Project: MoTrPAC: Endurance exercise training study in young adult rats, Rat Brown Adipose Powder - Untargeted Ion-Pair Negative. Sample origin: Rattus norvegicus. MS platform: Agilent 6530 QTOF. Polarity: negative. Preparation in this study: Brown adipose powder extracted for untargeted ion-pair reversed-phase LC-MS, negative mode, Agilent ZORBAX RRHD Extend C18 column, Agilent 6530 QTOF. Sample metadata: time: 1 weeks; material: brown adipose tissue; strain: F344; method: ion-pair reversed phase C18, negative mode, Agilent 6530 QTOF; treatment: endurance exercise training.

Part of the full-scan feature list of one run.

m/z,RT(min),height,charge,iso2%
978.980,9.08,2.0e3,-,-
651.096,9.10,3.6e3,1,-
740.086,9.10,3.2e3,-,-
656.112,9.12,6.1e3,-,-
650.097,9.12,4.7e3,-,-
1166.274,9.12,4.1e3,1,39
1007.240,9.12,4.0e3,1,-
576.105,9.13,5.5e3,-,-
1188.257,9.13,2.8e3,1,33
756.052,9.13,2.7e3,-,-
1029.221,9.13,2.3e3,1,-
762.066,9.13,2.3e3,1,-
214.988,9.15,3.2e3,-,-
257.028,9.17,8.7e3,-,-
117.020,9.17,7.7e3,-,-
485.102,9.17,4.8e3,1,-
201.997,9.17,3.0e3,-,-
1033.216,9.18,9.1e3,1,-
338.066,9.18,4.4e3,-,-
350.038,9.20,5.1e3,-,-
938.178,9.20,2.6e3,-,-
1043.694,9.20,2.6e3,-,-
250.020,9.20,2.1e3,-,-
558.091,9.20,2.0e3,-,-
232.011,9.22,3.8e3,-,-
1178.666,9.22,2.6e3,-,-
403.054,9.23,1.0e4,1,-
854.127,9.23,9.0e3,2,-
304.062,9.23,6.2e3,1,-
923.102,9.23,6.2e3,1,-
629.135,9.23,5.4e3,1,-
341.086,9.23,5.3e3,-,-
1195.197,9.23,5.1e3,-,-
1194.864,9.23,4.9e3,-,-
1045.169,9.23,4.5e3,1,-
1150.689,9.23,4.0e3,2,-
1195.531,9.23,3.9e3,-,-
1185.239,9.23,2.8e3,1,-
198.918,9.23,2.7e3,-,-
967.630,9.23,2.5e3,-,-
271.985,9.23,2.4e3,-,-
847.115,9.23,2.2e3,-,-
694.056,9.23,2.1e3,-,-
960.147,9.25,1.0e4,1,-
120.981,9.25,7.0e3,-,-
519.041,9.25,4.3e3,-,-
308.003,9.25,3.6e3,-,-
939.652,9.25,3.3e3,2,-
730.076,9.25,3.1e3,-,-
1124.853,9.25,3.1e3,-,-
387.971,9.25,2.7e3,-,-
483.020,9.25,2.7e3,-,-
564.063,9.25,2.7e3,-,-
1073.146,9.25,2.5e3,1,-
1045.669,9.25,2.4e3,2,-
1134.136,9.25,2.2e3,-,-
883.114,9.25,2.1e3,-,-
979.159,9.25,2.1e3,1,-
1092.120,9.27,8.0e3,-,-
1181.670,9.27,7.8e3,1,-
970.635,9.27,5.7e3,2,-
1182.176,9.27,5.4e3,1,-
536.069,9.27,5.2e3,1,-
309.954,9.27,4.5e3,-,-
1076.656,9.27,3.9e3,1,-
1058.148,9.27,3.8e3,1,-
768.127,9.27,3.7e3,1,-
459.014,9.27,2.1e3,-,-
158.925,9.27,2.1e3,-,-
399.047,9.28,9.4e3,1,-
881.086,9.28,7.9e3,-,-
311.977,9.28,6.8e3,-,-
557.092,9.28,5.8e3,-,-
523.013,9.28,5.5e3,-,-
1114.105,9.28,4.6e3,1,-
903.068,9.28,3.4e3,-,-
1192.663,9.28,3.1e3,2,-
1087.145,9.28,3.0e3,-,-
945.085,9.28,2.0e3,-,-
676.064,9.30,9.6e3,1,-
163.937,9.30,6.2e3,-,-
670.049,9.30,5.8e3,1,-
295.006,9.30,5.2e3,-,-
1120.118,9.30,4.6e3,1,-
909.082,9.30,4.3e3,1,-
181.947,9.30,4.1e3,-,-
506.042,9.30,2.8e3,-,-
824.177,9.32,1.0e4,-,-
1035.212,9.32,7.4e3,1,-
761.040,9.32,2.3e3,-,-
755.023,9.32,2.1e3,-,-
329.987,9.32,2.0e3,-,-
1142.097,9.32,2.0e3,-,-
846.158,9.33,7.6e3,1,-
1057.186,9.33,6.5e3,-,-
528.025,9.33,4.3e3,-,-
1079.172,9.33,3.2e3,1,-
635.121,9.33,2.7e3,-,-
815.105,9.35,7.0e3,1,-
698.118,9.35,5.0e3,1,-
837.086,9.35,3.9e3,1,-
1026.139,9.35,2.9e3,-,-
1048.122,9.35,2.8e3,-,-
859.070,9.35,2.1e3,-,-
820.048,9.37,5.9e3,-,-
1009.100,9.37,5.4e3,-,-
672.007,9.37,4.8e3,1,-
987.118,9.37,3.8e3,-,-
643.116,9.37,3.6e3,-,-
1031.081,9.37,3.4e3,1,-
626.052,9.37,2.7e3,-,-
689.048,9.37,2.5e3,1,-
1179.193,9.37,2.1e3,-,-
622.069,9.38,6.2e3,1,-
1153.084,9.38,4.8e3,1,25
1050.127,9.38,4.3e3,1,-
1028.143,9.38,3.5e3,1,-
1170.125,9.38,2.8e3,1,-
665.991,9.38,2.5e3,-,-
1175.065,9.38,2.1e3,-,-
133.014,9.40,6.9e3,-,-
289.019,9.40,2.5e3,-,-
946.054,9.40,2.3e3,-,-
706.000,9.41,3.7e3,-,-
817.109,9.41,3.4e3,1,-
704.042,9.41,3.3e3,1,-
217.992,9.41,2.7e3,-,-
644.031,9.41,2.6e3,1,-
691.051,9.43,9.2e3,1,12
861.073,9.43,8.7e3,1,10
707.016,9.43,7.2e3,1,-
798.011,9.43,6.0e3,1,-
710.059,9.43,3.7e3,1,-
791.994,9.43,2.9e3,-,-
650.031,9.43,2.6e3,-,-
726.029,9.43,2.6e3,-,-
729.003,9.43,2.3e3,-,-
953.137,9.43,2.1e3,1,-
614.130,9.45,3.2e3,-,-
882.988,9.45,2.1e3,1,-
1142.118,9.45,2.1e3,1,25
386.033,9.48,7.2e3,-,-
174.041,9.50,4.1e3,-,-
259.019,9.50,2.8e3,-,-
141.017,9.50,2.8e3,-,-
698.123,9.51,2.7e3,1,-
299.007,9.51,2.2e3,-,-
354.044,9.53,2.3e3,-,-
225.927,9.55,3.2e3,-,-
219.978,9.55,3.2e3,-,-
610.056,9.55,2.1e3,-,-
821.090,9.55,2.1e3,-,-
431.033,9.55,2.0e3,-,-
673.052,9.56,4.9e3,-,-
695.035,9.56,2.7e3,-,-
514.323,9.56,2.1e3,-,-
467.091,9.58,4.1e3,-,-
703.063,9.58,2.8e3,1,-
468.094,9.58,2.3e3,-,-
725.046,9.58,2.0e3,-,-
161.914,9.60,4.3e3,-,-
217.003,9.60,3.8e3,-,-
640.068,9.60,3.5e3,-,-
633.127,9.60,2.6e3,-,-
404.150,9.63,4.4e3,1,-
576.075,9.63,2.1e3,1,-
834.978,9.65,4.1e3,1,16
750.002,9.66,7.9e3,1,11
791.082,9.66,7.2e3,1,11
1183.081,9.66,5.6e3,1,-
659.009,9.66,4.9e3,1,-
1155.086,9.66,4.2e3,1,-
662.050,9.66,3.2e3,1,-
919.960,9.66,2.8e3,-,-
743.986,9.66,2.7e3,-,-
1177.067,9.66,2.7e3,1,35
656.033,9.66,2.6e3,-,-
905.129,9.66,2.3e3,1,-
657.992,9.66,2.3e3,-,-
788.068,9.68,7.6e3,-,-
810.051,9.68,4.4e3,1,-
687.051,9.68,3.2e3,1,-
813.063,9.68,2.7e3,1,-
207.014,9.70,2.3e3,-,-
832.034,9.70,2.1e3,-,-
245.022,9.71,3.9e3,-,-
160.044,9.71,3.8e3,-,-
442.017,9.71,3.5e3,1,-
682.129,9.73,3.2e3,-,-
115.004,9.73,2.3e3,-,-
242.047,9.73,2.2e3,-,-
402.996,9.75,7.8e3,1,6
678.096,9.75,3.0e3,1,-
375.225,9.76,2.3e3,-,-
827.046,9.78,1.0e4,1,-
59.015,9.78,7.4e3,-,-
137.038,9.78,4.3e3,-,-
369.277,9.78,4.0e3,1,-
442.067,9.78,4.0e3,-,-
849.027,9.78,3.6e3,-,-
928.061,9.78,2.2e3,-,-
764.051,9.80,7.7e3,-,-
457.016,9.80,4.1e3,-,-
953.103,9.80,2.3e3,1,-
862.018,9.81,1.0e4,1,15
455.058,9.81,9.3e3,1,-
959.985,9.81,8.3e3,1,15
119.036,9.81,2.4e3,-,-
938.004,9.83,6.9e3,-,-
1057.954,9.83,3.7e3,-,-
216.911,9.83,2.6e3,-,-
194.929,9.85,8.5e3,-,-
904.018,9.85,6.4e3,1,-
1001.985,9.85,3.9e3,1,-
800.035,9.86,2.8e3,1,-
760.070,9.86,2.6e3,-,-
806.050,9.88,8.1e3,1,-
662.103,9.88,6.6e3,1,-
696.144,9.88,4.6e3,1,-
540.054,9.88,3.5e3,1,-
749.095,9.88,2.9e3,1,-
424.126,9.88,2.8e3,-,-
768.104,9.88,2.5e3,1,-
891.024,9.88,2.4e3,1,-
1026.096,9.90,6.1e3,1,-
1004.115,9.90,5.8e3,1,-
765.060,9.90,4.1e3,-,-
725.099,9.90,3.0e3,1,-
1048.080,9.90,2.0e3,-,-
338.989,9.91,9.6e3,1,10
1135.110,9.91,6.7e3,1,-
856.057,9.91,3.3e3,1,-
545.973,9.91,2.8e3,-,-
1129.099,9.91,2.3e3,1,-
657.058,9.93,7.9e3,1,14
523.990,9.93,4.1e3,-,-
788.000,9.93,3.7e3,-,-
679.040,9.93,2.5e3,-,-
1157.092,9.93,2.1e3,1,-
999.109,9.95,1.0e4,1,12
532.982,9.95,1.0e4,1,-
897.015,9.95,6.3e3,1,-
1021.091,9.95,6.0e3,1,12
594.063,9.95,5.5e3,1,-
617.961,9.95,4.4e3,1,-
526.966,9.95,2.7e3,-,-
530.007,9.95,2.6e3,-,-
1043.075,9.95,2.5e3,1,-
918.996,9.95,2.4e3,1,-
702.938,9.96,2.1e3,1,-
353.005,9.98,5.7e3,-,-
780.034,9.98,3.4e3,-,-
640.032,10.00,2.5e3,-,-
405.073,10.01,2.5e3,-,-
609.130,10.03,4.9e3,1,-
275.998,10.03,2.9e3,-,-
191.020,10.05,6.5e3,1,-
805.146,10.05,3.0e3,1,-
326.194,10.06,3.8e3,-,-
706.122,10.08,2.9e3,1,-
493.107,10.11,8.7e3,1,15
938.195,10.11,6.2e3,1,35
960.177,10.11,2.9e3,1,-
457.604,10.11,2.8e3,2,-
141.017,10.11,2.7e3,-,-
161.914,10.11,2.5e3,-,-
515.089,10.11,2.2e3,-,-
803.839,10.13,4.5e3,1,-
130.944,10.13,2.8e3,-,-
443.125,10.13,2.1e3,-,-
871.228,10.16,3.3e3,1,-
942.247,10.20,8.8e3,1,21
455.097,10.20,6.3e3,1,-
399.100,10.20,4.6e3,-,-
338.989,10.20,3.9e3,-,-
964.227,10.20,2.2e3,1,-
467.182,10.23,2.7e3,1,-
124.984,10.25,5.1e3,-,-
565.838,10.28,2.1e3,-,-
448.005,10.30,2.3e3,-,-
225.927,10.31,4.9e3,-,-
443.252,10.36,2.9e3,1,-
143.992,10.40,2.4e3,-,-
325.065,10.41,2.1e3,-,-
521.984,10.43,2.8e3,-,-
303.083,10.45,4.5e3,-,-
493.105,10.50,2.3e3,-,-
316.921,10.51,4.1e3,-,-
656.832,10.51,3.4e3,-,-
395.882,10.51,2.8e3,-,-
130.944,10.53,3.4e3,-,-
231.943,10.53,3.0e3,-,-
401.899,10.55,4.4e3,-,-
883.212,10.55,4.1e3,1,-
512.115,10.55,3.8e3,1,-
443.064,10.55,3.3e3,-,-
685.046,10.55,3.3e3,-,-
504.943,10.55,3.2e3,-,-
594.050,10.55,3.1e3,1,-
509.073,10.55,2.5e3,-,-
770.023,10.55,2.5e3,-,-
143.087,10.55,2.2e3,-,-
600.067,10.56,6.4e3,1,-
798.235,10.56,6.3e3,1,23
874.111,10.56,4.9e3,1,-
509.140,10.56,4.1e3,1,-
896.093,10.56,3.9e3,1,-
795.260,10.56,3.8e3,1,-
1003.053,10.56,3.0e3,1,-
981.056,10.56,2.7e3,-,-
1081.381,10.56,2.6e3,-,-
1053.167,10.56,2.4e3,-,-
968.192,10.56,2.4e3,-,-
571.854,10.58,4.9e3,-,-
528.973,10.58,4.1e3,-,-
918.075,10.58,2.1e3,1,-
1088.031,10.58,2.0e3,1,-
634.930,10.60,9.0e3,1,-
719.907,10.60,7.8e3,-,-
486.876,10.60,4.5e3,-,-
1078.930,10.60,3.4e3,-,-
1056.948,10.60,2.9e3,-,-
741.810,10.60,2.7e3,-,-
974.841,10.60,2.4e3,1,-
1122.893,10.60,2.3e3,-,-
713.890,10.60,2.1e3,-,-
443.125,10.61,8.7e3,1,-
347.150,10.61,7.1e3,1,-
804.885,10.61,5.4e3,1,-
697.925,10.61,3.1e3,-,-
889.864,10.61,3.1e3,1,-
432.127,10.61,2.3e3,-,-
1100.912,10.61,2.2e3,-,-
962.900,10.63,3.6e3,-,-
792.946,10.65,9.7e3,1,10
1129.986,10.65,9.2e3,1,15
1086.022,10.65,7.5e3,1,-
1151.967,10.65,7.0e3,1,17
877.924,10.65,5.1e3,1,-
782.134,10.65,4.6e3,1,-
1173.950,10.65,4.2e3,1,-
701.950,10.65,3.4e3,-,-
1195.931,10.65,3.1e3,1,-
786.929,10.65,2.7e3,1,-
1167.935,10.65,2.1e3,-,-
708.123,10.66,9.5e3,1,15
1181.043,10.66,8.4e3,1,-
1108.004,10.66,8.1e3,1,17
1159.060,10.66,4.7e3,1,28
878.078,10.66,4.2e3,1,-
963.055,10.66,3.0e3,-,-
621.909,10.66,2.1e3,-,-
771.118,10.68,8.9e3,1,-
793.100,10.68,7.4e3,1,16
832.100,10.70,3.2e3,1,-
976.086,10.73,9.0e3,1,11
1035.173,10.73,4.7e3,1,25
885.092,10.73,3.1e3,1,-
828.114,10.73,2.9e3,-,-
1146.041,10.73,2.4e3,1,24
495.102,10.75,6.5e3,2,-
1061.064,10.76,4.5e3,1,-
970.069,10.76,2.2e3,1,-
1057.155,10.76,2.0e3,1,-
621.037,10.78,3.5e3,1,-
482.962,10.81,7.5e3,1,-
638.031,10.81,3.9e3,1,-
418.113,10.83,2.1e3,-,-
804.885,10.85,3.3e3,-,-
417.119,10.85,2.2e3,-,-
719.907,10.86,5.0e3,-,-
889.861,10.86,2.1e3,-,-
776.109,10.88,2.2e3,1,-
217.003,10.88,2.1e3,-,-
766.066,10.90,8.8e3,1,-
697.926,10.90,3.4e3,-,-
613.951,10.91,2.9e3,-,-
713.891,10.91,2.8e3,-,-
626.902,10.91,2.4e3,1,-
623.923,10.93,2.8e3,-,-
628.913,10.95,7.2e3,1,-
624.905,10.95,6.0e3,-,-
521.008,10.95,5.7e3,-,-
625.938,10.95,3.3e3,-,-
587.979,10.95,2.4e3,1,-
1042.947,10.95,2.2e3,-,-
1072.913,10.96,8.6e3,1,14
558.901,10.96,8.2e3,-,-
1068.904,10.96,7.1e3,1,66
885.112,10.96,6.9e3,1,28
1087.879,10.96,4.4e3,1,20
1094.896,10.96,3.9e3,1,18
1090.884,10.96,3.4e3,1,48
1116.875,10.96,2.5e3,-,-
1028.001,10.96,2.5e3,-,-
618.923,10.96,2.2e3,-,-
1045.957,10.96,2.2e3,-,-
1035.471,10.96,2.0e3,-,-
652.046,10.98,5.8e3,1,-
561.908,10.98,5.5e3,1,44
